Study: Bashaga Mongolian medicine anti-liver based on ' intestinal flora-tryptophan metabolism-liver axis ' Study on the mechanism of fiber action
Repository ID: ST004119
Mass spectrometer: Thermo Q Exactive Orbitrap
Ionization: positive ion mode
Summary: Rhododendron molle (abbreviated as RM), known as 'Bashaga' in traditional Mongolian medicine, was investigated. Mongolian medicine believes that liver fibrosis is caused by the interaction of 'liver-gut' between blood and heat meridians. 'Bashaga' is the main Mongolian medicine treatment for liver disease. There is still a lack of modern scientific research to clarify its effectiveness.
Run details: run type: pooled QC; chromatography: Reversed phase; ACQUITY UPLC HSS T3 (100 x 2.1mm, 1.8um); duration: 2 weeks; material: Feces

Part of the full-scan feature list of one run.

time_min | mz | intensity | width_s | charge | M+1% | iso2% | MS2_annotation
9.28 | 365.3207 | 2.7e6 | 8 | - | - | - |
9.28 | 195.1747 | 2.7e6 | 8 | - | - | - |
9.28 | 175.1484 | 2.6e6 | 8 | - | - | - |
9.28 | 229.1953 | 2.4e6 | 6 | - | - | - |
9.35 | 688.5207 | 6.4e6 | 9 | 1 | 41 | 10 |
9.39 | 644.4944 | 1.0e7 | 9 | 1 | 31 | 9 |
9.39 | 124.0873 | 9.2e6 | 9 | - | - | - | C6H10N3+
9.39 | 340.2849 | 3.1e6 | 9 | 1 | 21 | - | C20H38NO3+
9.39 | 317.2690 | 2.9e6 | 7 | - | - | - |
9.39 | 469.3295 | 2.6e6 | 9 | 1 | 27 | - |
9.43 | 600.4683 | 6.2e6 | 11 | 1 | 30 | 6 | C30H62O10 [M+NH4]+
9.46 | 293.2477 | 3.7e6 | 11 | 1 | 23 | - |
9.50 | 556.4423 | 5.3e6 | 11 | 1 | 32 | - |
9.53 | 131.5338 | 4.9e6 | 56 | - | - | - |
9.53 | 512.4164 | 4.5e6 | 11 | 1 | 27 | - |
9.57 | 468.3901 | 5.0e6 | 9 | 1 | 28 | - |
9.61 | 300.2899 | 2.4e7 | 9 | 1 | 18 | - |
9.61 | 407.3159 | 9.1e6 | 6 | - | - | - | C25H43O4+
9.61 | 591.3660 | 2.9e6 | 9 | - | - | - |
9.64 | 337.2738 | 9.6e7 | 9 | 1 | 21 | - |
9.64 | 355.2844 | 8.3e7 | 9 | 1 | 23 | 3 | C21H39O4+
9.64 | 263.2372 | 8.3e7 | 9 | 1 | 21 | 2 | C18H31O+
9.64 | 245.2266 | 3.0e7 | 9 | 1 | 19 | - | C18H29+
9.64 | 226.6191 | 6.4e6 | 9 | 2 | 25 | - |
9.64 | 247.1324 | 4.8e6 | 9 | 2 | 24 | - |
9.64 | 225.6189 | 3.3e6 | 9 | - | - | - |
9.64 | 382.2442 | 3.2e6 | 9 | - | - | - |
9.64 | 227.6168 | 2.7e6 | 9 | - | - | - |
9.68 | 512.5043 | 3.6e6 | 11 | 1 | 32 | - |
9.68 | 379.3210 | 2.8e6 | 6 | - | - | - | C24H43O3+
9.68 | 526.3954 | 2.7e6 | 11 | 1 | 28 | - | C26H56NO9+
9.75 | 439.3574 | 1.4e8 | 9 | 1 | 31 | - |
9.75 | 421.3467 | 3.8e7 | 9 | 1 | 32 | - |
9.75 | 506.3934 | 6.7e6 | 6 | - | - | - |
9.75 | 479.3137 | 4.3e6 | 9 | 1 | 37 | - |
9.75 | 482.3691 | 3.8e6 | 11 | 1 | 17 | - |
9.75 | 245.1902 | 3.8e6 | 9 | - | - | - | C17H25O+
9.75 | 381.3155 | 3.6e6 | 9 | - | - | - |
9.75 | 219.1745 | 3.5e6 | 9 | - | - | - |
9.78 | 124.0873 | 9.9e6 | 11 | 1 | 7 | - |
9.78 | 279.2321 | 7.0e6 | 11 | 1 | 19 | - | C18H31O2+
9.86 | 313.2738 | 9.6e6 | 9 | 1 | 19 | - |
9.86 | 281.2477 | 6.7e6 | 9 | 1 | 20 | - | C18H33O2+
9.86 | 438.3429 | 3.6e6 | 9 | - | - | - |
9.89 | 277.2164 | 3.2e6 | 15 | 1 | 21 | - | C18H29O2+
9.93 | 309.2425 | 8.0e6 | 13 | 1 | 20 | - |
9.93 | 331.2244 | 4.9e6 | 13 | 1 | 19 | - |
9.96 | 326.3055 | 2.7e7 | 9 | 1 | 22 | - |
10.00 | 295.2634 | 2.2e7 | 9 | 1 | 21 | - |
10.00 | 314.3055 | 2.5e6 | 6 | - | - | - |
10.04 | 124.0873 | 1.6e7 | 9 | 1 | 6 | - | C6H10N3+
10.07 | 409.3468 | 2.9e6 | 9 | 1 | 36 | - | C29H45O+
10.07 | 427.3575 | 2.6e6 | 9 | 1 | 36 | - | C29H47O2+
10.14 | 132.5314 | 4.8e6 | 15 | - | - | - |
10.14 | 329.2476 | 4.4e6 | 9 | - | - | - | FA 22:6, C22H32O2 [M+H]+
10.14 | 429.3731 | 3.5e6 | 17 | 1 | 32 | - |
10.18 | 417.3001 | 5.3e6 | 9 | - | - | - | C26H41O4+
10.18 | 256.2636 | 4.4e6 | 9 | - | - | - |
10.21 | 375.3259 | 1.3e7 | 9 | 1 | 23 | - |
10.21 | 393.3364 | 4.9e6 | 11 | 1 | 27 | - | C25H45O3+
10.21 | 393.2999 | 3.8e6 | 9 | - | - | - |
10.25 | 111.0207 | 7.0e7 | 56 | - | - | - |
10.25 | 112.0184 | 2.7e7 | 30 | - | - | - |
10.25 | 131.5337 | 1.5e7 | 60 | - | - | - |
10.25 | 111.5223 | 6.0e6 | 58 | - | - | - |
10.25 | 132.5314 | 5.8e6 | 23 | - | - | - |
10.25 | 338.3417 | 3.2e6 | 11 | 1 | 24 | - |
10.29 | 139.9880 | 4.2e7 | 60 | 1 | 4 | 39 |
10.29 | 423.3622 | 4.0e7 | 6 | 1 | 31 | 5 |
10.29 | 567.4045 | 1.0e7 | 6 | 1 | 36 | - |
10.29 | 181.0146 | 9.9e6 | 60 | 1 | 6 | 37 |
10.29 | 441.3729 | 8.4e6 | 9 | 1 | 33 | - |
10.29 | 313.2738 | 5.5e6 | 9 | 1 | 23 | - | C19H37O3+
10.29 | 156.9909 | 4.3e6 | 49 | 1 | 5 | 48 |
10.29 | 448.2951 | 4.1e6 | 9 | 1 | 26 | - |
10.29 | 409.3102 | 4.0e6 | 9 | 1 | 22 | - |
10.29 | 405.3517 | 3.2e6 | 11 | - | - | - |
10.29 | 585.4150 | 3.0e6 | 6 | 1 | 34 | - |
10.32 | 311.2581 | 5.5e6 | 8 | 1 | 21 | - |
10.32 | 207.0177 | 5.2e6 | 60 | 1 | 10 | - |
10.32 | 110.5222 | 4.5e6 | 30 | - | - | - |
10.32 | 540.5352 | 2.9e6 | 13 | 1 | 41 | - |
10.36 | 305.2475 | 3.8e6 | 11 | 1 | 20 | - |
10.39 | 154.9904 | 2.8e7 | 47 | 1 | 4 | - |
10.39 | 169.9775 | 5.9e6 | 45 | 1 | 4 | - |
10.39 | 113.9641 | 5.8e6 | 43 | - | - | - |
10.39 | 310.6792 | 5.8e6 | 8 | - | - | - |
10.39 | 443.3521 | 4.0e6 | 8 | - | - | - |
10.39 | 425.3416 | 3.5e6 | 8 | - | - | - |
10.39 | 311.6793 | 3.3e6 | 8 | - | - | - |
10.43 | 205.0173 | 6.0e6 | 60 | 1 | 7 | - |
10.43 | 113.0171 | 3.5e6 | 60 | - | - | - |
10.43 | 394.3318 | 2.5e6 | 6 | 1 | 25 | - |
10.46 | 411.3624 | 1.0e7 | 9 | 1 | 29 | - | C29H47O+
10.46 | 393.3518 | 4.8e6 | 9 | 1 | 36 | - |
10.46 | 186.9812 | 3.0e6 | 56 | - | - | - |
10.53 | 182.9854 | 7.4e6 | 47 | 1 | 5 | 92 |
10.53 | 337.1673 | 6.9e6 | 8 | 1 | 22 | 37 |
10.53 | 527.3555 | 2.5e6 | 6 | - | - | - |
10.57 | 357.3001 | 2.1e7 | 8 | 1 | 24 | - |
10.57 | 339.2896 | 2.1e7 | 8 | 1 | 22 | - | C21H40O4 [M+H-H2O]+
10.57 | 265.2528 | 1.3e7 | 8 | 1 | 20 | - | C18H34O2 [M+H-H2O]+
10.57 | 481.3656 | 3.0e6 | 32 | - | - | - |
10.60 | 110.0205 | 5.3e7 | 66 | - | - | - |
10.60 | 499.3400 | 1.0e7 | 9 | 1 | 38 | - |
10.60 | 311.2581 | 8.9e6 | 9 | 1 | 21 | - | C19H35O3+
10.60 | 279.2320 | 5.1e6 | 9 | 1 | 18 | - | C18H31O2+
10.60 | 497.3603 | 4.3e6 | 9 | 1 | 34 | - |
10.60 | 110.5222 | 4.2e6 | 30 | - | - | - |
10.60 | 459.3470 | 3.7e6 | 9 | 1 | 37 | - | C29H47O4+
10.60 | 499.3713 | 3.0e6 | 9 | 2 | 39 | - |
10.64 | 112.0184 | 2.1e7 | 13 | - | - | - |
10.64 | 483.3657 | 4.5e6 | 6 | - | - | - |
10.64 | 146.1177 | 3.4e6 | 56 | - | - | - | C7H16NO2+
10.64 | 109.0229 | 3.2e6 | 66 | - | - | - |
10.68 | 416.3650 | 4.0e6 | 19 | - | - | - |
10.68 | 270.2793 | 3.2e6 | 9 | - | - | - |
10.68 | 621.4702 | 3.0e6 | 9 | - | - | - |
10.71 | 124.0872 | 4.5e7 | 9 | 1 | 7 | - | C6H10N3+
10.71 | 131.1626 | 9.2e6 | 62 | - | - | - |
10.71 | 123.0794 | 4.8e6 | 15 | - | - | - |
10.71 | 146.9805 | 4.2e6 | 36 | - | - | - |
10.71 | 455.3463 | 3.1e6 | 13 | 2 | 62 | - |
10.71 | 457.8232 | 2.7e6 | 6 | 2 | 48 | - |
10.75 | 112.0184 | 1.5e7 | 32 | - | - | - |
10.75 | 848.6300 | 5.3e6 | 9 | 1 | 45 | - | C42H90NO15+
10.78 | 297.2789 | 8.1e7 | 9 | 1 | 20 | 2 |
10.78 | 265.2527 | 1.7e7 | 9 | 1 | 19 | - | C18H34O2 [M+H-H2O]+
10.78 | 336.2897 | 1.6e7 | 9 | 1 | 23 | - | C21H38NO2+
10.78 | 804.6038 | 7.4e6 | 9 | 1 | 48 | 13 |
10.78 | 247.2421 | 5.5e6 | 9 | - | - | - | C18H31+
10.78 | 283.2633 | 3.2e6 | 9 | - | - | - |
10.78 | 809.5582 | 2.6e6 | 6 | 1 | 50 | - |
10.78 | 315.2896 | 2.4e6 | 6 | - | - | - | C19H39O3+
10.82 | 483.3817 | 2.8e6 | 9 | 1 | 32 | - |
10.85 | 760.5776 | 8.0e6 | 9 | 1 | 40 | - | C38H82NO13+
10.85 | 765.5324 | 2.5e6 | 9 | 1 | 44 | - |
10.89 | 716.5516 | 1.3e7 | 9 | 1 | 43 | - |
10.89 | 591.4598 | 9.8e6 | 9 | 1 | 38 | - |
10.89 | 569.4777 | 5.6e6 | 9 | - | - | - |
10.89 | 721.5065 | 3.4e6 | 9 | 1 | 43 | - |
10.89 | 413.3417 | 3.3e6 | 9 | - | - | - |
10.93 | 672.5254 | 1.3e7 | 9 | 1 | 36 | - |
10.93 | 146.1177 | 4.2e6 | 21 | - | - | - | C7H16NO2+
10.93 | 677.4805 | 3.2e6 | 9 | 1 | 35 | - |
10.96 | 628.4993 | 7.6e6 | 11 | 1 | 34 | - |
10.96 | 273.2576 | 3.9e6 | 9 | - | - | - | C20H33+
11.00 | 124.0872 | 2.4e7 | 11 | 1 | 6 | - | C6H10N3+
11.00 | 584.4732 | 1.1e7 | 8 | 1 | 31 | - |
11.00 | 313.2737 | 6.7e6 | 8 | - | - | - |
11.00 | 335.2556 | 4.8e6 | 8 | - | - | - |
11.00 | 589.4280 | 3.6e6 | 8 | 1 | 29 | - |
11.00 | 299.2581 | 3.4e6 | 8 | - | - | - | C18H35O3+
11.00 | 619.4214 | 2.9e6 | 6 | 2 | 75 | - |
11.00 | 930.6358 | 2.7e6 | 6 | - | - | - |
11.00 | 621.8992 | 2.5e6 | 6 | 2 | 64 | - |
11.03 | 540.4473 | 6.5e6 | 9 | 1 | 28 | - | C28H62NO8+
11.03 | 597.4084 | 3.7e6 | 9 | 2 | 73 | - |
11.03 | 599.8860 | 2.8e6 | 6 | 2 | 77 | - |
11.03 | 886.6097 | 2.6e6 | 9 | - | - | - |
11.07 | 411.3622 | 8.7e7 | 8 | 1 | 31 | 5 | C29H47O+
11.07 | 328.3210 | 1.8e7 | 8 | 1 | 21 | - |
11.07 | 393.3516 | 1.7e7 | 8 | 1 | 31 | - |
11.07 | 141.9835 | 7.8e6 | 56 | - | - | - |
11.07 | 217.1953 | 5.1e6 | 8 | 1 | 19 | - | C16H25+
11.07 | 189.1640 | 4.0e6 | 8 | - | - | - | C14H21+
11.07 | 575.3954 | 2.9e6 | 11 | 2 | 81 | - |
11.07 | 177.1640 | 2.8e6 | 8 | - | - | - |
11.07 | 496.4211 | 2.6e6 | 11 | 1 | 34 | - |
11.10 | 468.3214 | 8.6e6 | 6 | 1 | 29 | - |
11.10 | 553.3827 | 6.6e6 | 6 | 2 | 70 | - |
11.10 | 555.8602 | 5.5e6 | 8 | 2 | 59 | - |
11.10 | 577.8730 | 3.4e6 | 11 | 2 | 60 | - |
11.10 | 558.3375 | 2.5e6 | 8 | 2 | 57 | - |
11.14 | 131.1626 | 1.2e7 | 34 | - | - | - |
11.14 | 531.3695 | 6.3e6 | 6 | - | - | - |
11.14 | 446.3392 | 5.1e6 | 8 | 1 | 37 | - |
11.14 | 308.2949 | 4.7e6 | 6 | - | - | - |
11.14 | 534.3488 | 3.8e6 | 8 | - | - | - |
11.14 | 483.3087 | 3.6e6 | 8 | - | - | - |
11.17 | 956.6518 | 4.4e6 | 9 | 1 | 61 | 18 |
11.17 | 511.8340 | 3.7e6 | 6 | 2 | 53 | - |
11.17 | 961.6070 | 3.1e6 | 9 | 1 | 51 | - |
11.21 | 485.3604 | 8.2e6 | 9 | 1 | 32 | 5 |
11.24 | 868.5992 | 6.1e6 | 6 | 1 | 50 | 16 |
11.24 | 912.6254 | 4.9e6 | 9 | 1 | 52 | 18 |
11.24 | 873.5545 | 4.8e6 | 6 | 1 | 54 | - |
11.24 | 917.5808 | 4.2e6 | 9 | 1 | 44 | 15 |
11.24 | 613.4441 | 2.9e6 | 34 | - | - | - |
11.28 | 824.5729 | 6.8e6 | 9 | 1 | 41 | - |
11.28 | 829.5283 | 6.0e6 | 9 | 1 | 52 | - |
11.28 | 780.5464 | 3.3e6 | 9 | 1 | 49 | - |
11.32 | 785.5017 | 3.6e6 | 9 | 1 | 51 | - |
11.32 | 741.4758 | 2.8e6 | 6 | 1 | 40 | - |
11.35 | 409.3466 | 3.7e7 | 9 | 1 | 30 | - | C29H45O+
11.35 | 427.3572 | 3.6e7 | 9 | 1 | 30 | 5 | C29H47O2+
11.35 | 403.3571 | 3.4e6 | 9 | - | - | - | C27H47O2+
11.35 | 245.1901 | 2.9e6 | 6 | - | - | - | C17H25O+
11.35 | 916.6564 | 2.6e6 | 6 | 1 | 50 | - |
11.39 | 406.3294 | 7.7e6 | 13 | 1 | 21 | - |
